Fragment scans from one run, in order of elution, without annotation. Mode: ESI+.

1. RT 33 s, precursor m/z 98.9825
#1 80.974 / 13.60
#2 98.985 / 100.00

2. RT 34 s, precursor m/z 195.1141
#1 79.050 / 5.62
#2 87.042 / 6.18
#3 89.060 / 100.00
#4 90.064 / 3.93
#5 91.056 / 3.74
#6 107.069 / 9.92
#7 109.063 / 4.12
#8 126.015 / 3.74
#9 133.060 / 5.62
#10 133.086 / 30.52
#11 134.086 / 3.74
#12 151.099 / 13.67
#13 153.050 / 6.18
#14 178.088 / 5.62

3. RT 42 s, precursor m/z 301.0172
#1 110.060 / 8.42
#2 152.071 / 100.00
#3 153.066 / 4.30
#4 169.063 / 2.71
#5 174.055 / 3.27
#6 184.063 / 3.09
#7 185.082 / 15.53
#8 186.087 / 16.09
#9 204.032 / 9.26
#10 220.042 / 4.40
#11 221.058 / 62.60
#12 222.062 / 9.36
#13 223.058 / 9.45
#14 225.101 / 3.56

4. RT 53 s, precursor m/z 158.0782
#1 83.050 / 32.78
#2 94.041 / 36.78
#3 97.064 / 29.58
#4 106.993 / 27.20
#5 111.038 / 20.80
#6 111.077 / 19.20
#7 116.977 / 19.20
#8 124.999 / 38.39
#9 127.049 / 23.20
#10 128.952 / 20.00
#11 131.062 / 100.00
#12 139.056 / 27.20
#13 140.084 / 24.79
#14 141.093 / 31.99

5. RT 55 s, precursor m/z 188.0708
#1 118.054 / 7.14
#2 123.084 / 9.69
#3 124.082 / 5.36
#4 136.951 / 6.88
#5 142.042 / 5.87
#6 143.072 / 17.60
#7 144.061 / 8.16
#8 144.086 / 9.95
#9 145.082 / 4.85
#10 146.059 / 56.64
#11 151.075 / 5.36
#12 170.056 / 5.61
#13 176.076 / 6.12
#14 188.069 / 100.00

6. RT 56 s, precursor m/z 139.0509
#1 83.048 / 5.71
#2 93.032 / 6.25
#3 97.064 / 7.34
#4 98.979 / 5.98
#5 100.026 / 6.79
#6 100.989 / 5.98
#7 111.079 / 9.24
#8 117.956 / 5.71
#9 118.048 / 8.15
#10 122.041 / 9.51
#11 124.052 / 22.01
#12 125.093 / 8.70
#13 126.042 / 6.52
#14 139.053 / 100.00

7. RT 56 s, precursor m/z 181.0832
#1 81.027 / 25.34
#2 107.086 / 17.33
#3 116.059 / 24.67
#4 123.043 / 13.33
#5 124.058 / 10.67
#6 136.074 / 15.33
#7 139.965 / 16.00
#8 155.076 / 18.66
#9 158.971 / 22.67
#10 163.036 / 20.00
#11 171.080 / 14.00
#12 181.081 / 100.00

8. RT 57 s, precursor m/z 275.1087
#1 114.098 / 9.77
#2 147.110 / 8.91
#3 155.092 / 9.20
#4 163.116 / 9.20
#5 173.023 / 8.91
#6 181.082 / 5.75
#7 186.061 / 6.32
#8 204.095 / 11.49
#9 212.120 / 8.62
#10 224.091 / 6.90
#11 254.025 / 7.47
#12 255.125 / 13.79
#13 259.116 / 12.07
#14 275.109 / 100.00

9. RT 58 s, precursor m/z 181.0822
#1 135.085 / 6.28
#2 153.053 / 5.55
#3 165.101 / 5.80
#4 170.051 / 4.83
#5 171.064 / 5.80
#6 181.081 / 100.00

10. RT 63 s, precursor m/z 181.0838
#1 95.046 / 7.85
#2 98.013 / 7.85
#3 133.026 / 5.23
#4 140.048 / 5.23
#5 141.957 / 9.59
#6 153.087 / 8.72
#7 159.965 / 10.17
#8 160.056 / 6.40
#9 165.090 / 10.47
#10 170.983 / 4.94
#11 173.014 / 9.30
#12 181.085 / 100.00

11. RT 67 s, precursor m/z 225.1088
#1 95.085 / 8.69
#2 109.060 / 7.28
#3 110.061 / 7.56
#4 127.114 / 6.72
#5 147.112 / 6.45
#6 149.100 / 13.72
#7 164.065 / 7.00
#8 165.088 / 8.12
#9 167.041 / 9.24
#10 168.106 / 11.49
#11 175.063 / 9.24
#12 194.051 / 6.72
#13 196.999 / 9.52
#14 225.111 / 100.00

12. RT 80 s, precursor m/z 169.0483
#1 81.070 / 8.76
#2 107.086 / 13.64
#3 111.009 / 10.06
#4 111.045 / 5.84
#5 114.058 / 8.44
#6 122.062 / 5.84
#7 123.075 / 7.46
#8 137.058 / 7.79
#9 141.054 / 20.46
#10 145.058 / 6.49
#11 149.968 / 7.14
#12 152.072 / 7.79
#13 154.027 / 9.42
#14 169.050 / 100.00

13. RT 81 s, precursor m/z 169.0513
#1 95.025 / 9.67
#2 115.032 / 7.25
#3 126.029 / 18.13
#4 126.947 / 5.14
#5 141.051 / 22.66
#6 142.063 / 5.44
#7 143.995 / 5.74
#8 147.042 / 6.95
#9 169.049 / 100.00

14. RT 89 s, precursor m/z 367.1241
#1 119.051 / 7.69
#2 163.022 / 10.37
#3 166.076 / 10.37
#4 181.051 / 8.36
#5 188.134 / 8.70
#6 189.043 / 15.05
#7 194.081 / 9.36
#8 207.058 / 21.07
#9 233.073 / 27.10
#10 260.951 / 16.39
#11 277.098 / 35.45
#12 278.127 / 7.36
#13 314.980 / 7.69
#14 321.123 / 100.00

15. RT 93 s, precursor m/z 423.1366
#1 123.048 / 13.56
#2 139.038 / 47.17
#3 147.047 / 23.45
#4 160.911 / 8.76
#5 165.054 / 13.28
#6 173.135 / 10.74
#7 207.064 / 9.32
#8 235.048 / 7.91
#9 273.069 / 8.19
#10 291.089 / 100.00
#11 292.092 / 23.73
#12 293.086 / 7.63
#13 342.060 / 10.17
#14 371.099 / 7.63

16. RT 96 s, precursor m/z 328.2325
#1 89.064 / 8.23
#2 133.050 / 6.59
#3 133.087 / 7.20
#4 177.106 / 7.20
#5 219.983 / 6.99
#6 223.095 / 6.59
#7 233.089 / 9.88
#8 265.135 / 9.88
#9 267.158 / 7.20
#10 271.012 / 7.41
#11 283.176 / 100.00
#12 284.174 / 22.42
#13 311.140 / 15.43
#14 326.224 / 7.82

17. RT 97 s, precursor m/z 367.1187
#1 85.029 / 5.65
#2 139.041 / 6.30
#3 185.131 / 6.74
#4 189.045 / 6.09
#5 198.948 / 5.87
#6 207.055 / 8.91
#7 217.063 / 6.96
#8 223.137 / 6.09
#9 251.084 / 17.40
#10 277.094 / 20.65
#11 321.122 / 100.00
#12 322.125 / 16.74
#13 365.068 / 6.96
#14 365.232 / 6.09

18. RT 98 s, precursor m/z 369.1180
#1 166.043 / 5.71
#2 189.052 / 5.71
#3 190.087 / 5.89
#4 207.050 / 11.60
#5 233.074 / 18.04
#6 247.924 / 5.89
#7 251.082 / 14.73
#8 271.143 / 6.81
#9 277.093 / 18.60
#10 321.123 / 100.00
#11 322.125 / 19.15
#12 323.137 / 6.63
#13 333.051 / 7.73
#14 369.116 / 15.28

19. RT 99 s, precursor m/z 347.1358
#1 124.046 / 9.80
#2 125.061 / 20.95
#3 139.038 / 18.92
#4 153.058 / 58.45
#5 154.067 / 16.21
#6 157.084 / 8.78
#7 170.056 / 23.32
#8 185.082 / 100.00
#9 186.086 / 21.96
#10 190.073 / 16.55
#11 194.039 / 9.80
#12 219.779 / 12.16
#13 249.956 / 10.14
#14 312.032 / 12.16

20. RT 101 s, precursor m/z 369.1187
#1 145.022 / 5.18
#2 163.031 / 6.66
#3 167.069 / 11.69
#4 189.041 / 9.77
#5 233.072 / 12.72
#6 251.082 / 15.98
#7 277.103 / 10.80
#8 299.031 / 5.33
#9 321.120 / 100.00
#10 322.134 / 6.95
#11 323.127 / 6.36
#12 325.221 / 5.47
#13 344.130 / 5.18
#14 369.116 / 28.54

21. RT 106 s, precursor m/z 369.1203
#1 119.003 / 7.79
#2 145.016 / 14.07
#3 167.067 / 9.05
#4 168.076 / 7.54
#5 189.050 / 7.79
#6 215.061 / 10.05
#7 233.070 / 22.86
#8 247.930 / 7.79
#9 251.079 / 29.15
#10 277.099 / 29.64
#11 321.121 / 100.00
#12 322.130 / 24.88
#13 324.189 / 8.29
#14 369.116 / 57.03

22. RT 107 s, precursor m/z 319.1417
#1 99.117 / 65.00
#2 121.039 / 92.47
#3 137.019 / 62.50
#4 155.050 / 62.50
#5 157.085 / 70.00
#6 175.146 / 60.00
#7 191.071 / 67.50
#8 195.058 / 77.47
#9 199.028 / 65.00
#10 220.134 / 100.00
#11 261.126 / 70.00
#12 267.060 / 62.50
#13 275.261 / 85.00
#14 301.084 / 62.50

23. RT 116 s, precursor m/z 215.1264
#1 95.095 / 6.10
#2 115.039 / 5.23
#3 123.075 / 6.97
#4 157.084 / 5.23
#5 180.074 / 6.32
#6 181.085 / 6.54
#7 195.069 / 7.84
#8 197.123 / 5.88
#9 198.120 / 8.50
#10 198.148 / 11.98
#11 199.063 / 5.66
#12 199.931 / 5.23
#13 211.017 / 6.32
#14 215.126 / 100.00

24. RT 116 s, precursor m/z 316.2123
#1 81.035 / 12.07
#2 102.092 / 80.32
#3 179.028 / 20.69
#4 185.084 / 11.72
#5 194.075 / 12.76
#6 197.078 / 30.35
#7 206.047 / 11.38
#8 209.078 / 51.71
#9 220.053 / 12.07
#10 227.089 / 37.94
#11 251.091 / 22.41
#12 263.091 / 27.59
#13 281.104 / 47.92
#14 316.214 / 100.00

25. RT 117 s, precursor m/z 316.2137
#1 85.065 / 12.65
#2 102.093 / 36.79
#3 178.067 / 13.33
#4 182.059 / 19.54
#5 194.062 / 23.45
#6 197.082 / 16.09
#7 207.180 / 9.42
#8 209.082 / 53.81
#9 220.077 / 10.11
#10 227.088 / 19.31
#11 263.090 / 17.47
#12 281.099 / 28.74
#13 299.111 / 12.41
#14 316.211 / 100.00

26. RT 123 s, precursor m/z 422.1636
#1 102.059 / 7.82
#2 140.030 / 8.94
#3 175.119 / 7.82
#4 183.079 / 100.00
#5 183.133 / 7.54
#6 190.052 / 8.10
#7 243.142 / 7.26
#8 271.129 / 14.81
#9 291.050 / 9.22
#10 291.087 / 13.12
#11 351.144 / 6.43
#12 381.135 / 7.26
#13 410.703 / 6.98
#14 420.121 / 11.45

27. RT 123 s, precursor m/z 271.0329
#1 78.032 / 7.63
#2 93.033 / 6.78
#3 95.046 / 12.71
#4 108.029 / 7.06
#5 108.045 / 43.77
#6 109.045 / 8.19
#7 133.099 / 7.91
#8 155.855 / 9.61
#9 156.011 / 100.00
#10 157.015 / 14.12
#11 162.047 / 7.91
#12 183.073 / 10.17
#13 195.148 / 7.34
#14 219.265 / 9.61

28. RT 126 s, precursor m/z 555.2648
#1 138.095 / 3.55
#2 214.084 / 3.44
#3 283.115 / 4.17
#4 283.155 / 7.71
#5 325.159 / 3.44
#6 327.229 / 3.02
#7 331.198 / 4.48
#8 361.141 / 3.13
#9 393.211 / 21.58
#10 394.204 / 5.53
#11 432.057 / 3.13
#12 460.116 / 3.44
#13 552.195 / 3.23
#14 555.262 / 100.00

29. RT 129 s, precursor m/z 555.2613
#1 156.012 / 2.94
#2 194.116 / 3.52
#3 271.032 / 5.77
#4 279.144 / 4.40
#5 283.127 / 6.36
#6 283.148 / 12.82
#7 297.137 / 2.94
#8 325.158 / 4.11
#9 332.101 / 3.72
#10 393.205 / 23.78
#11 394.214 / 8.71
#12 413.107 / 3.42
#13 451.941 / 3.13
#14 555.263 / 100.00

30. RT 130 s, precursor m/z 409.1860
#1 136.929 / 4.03
#2 137.059 / 3.76
#3 155.042 / 4.87
#4 187.070 / 3.76
#5 189.097 / 4.73
#6 211.092 / 4.03
#7 304.091 / 3.76
#8 348.668 / 3.62
#9 391.191 / 5.15
#10 392.202 / 4.17
#11 394.139 / 3.62
#12 407.189 / 13.07
#13 407.406 / 3.89
#14 409.184 / 100.00
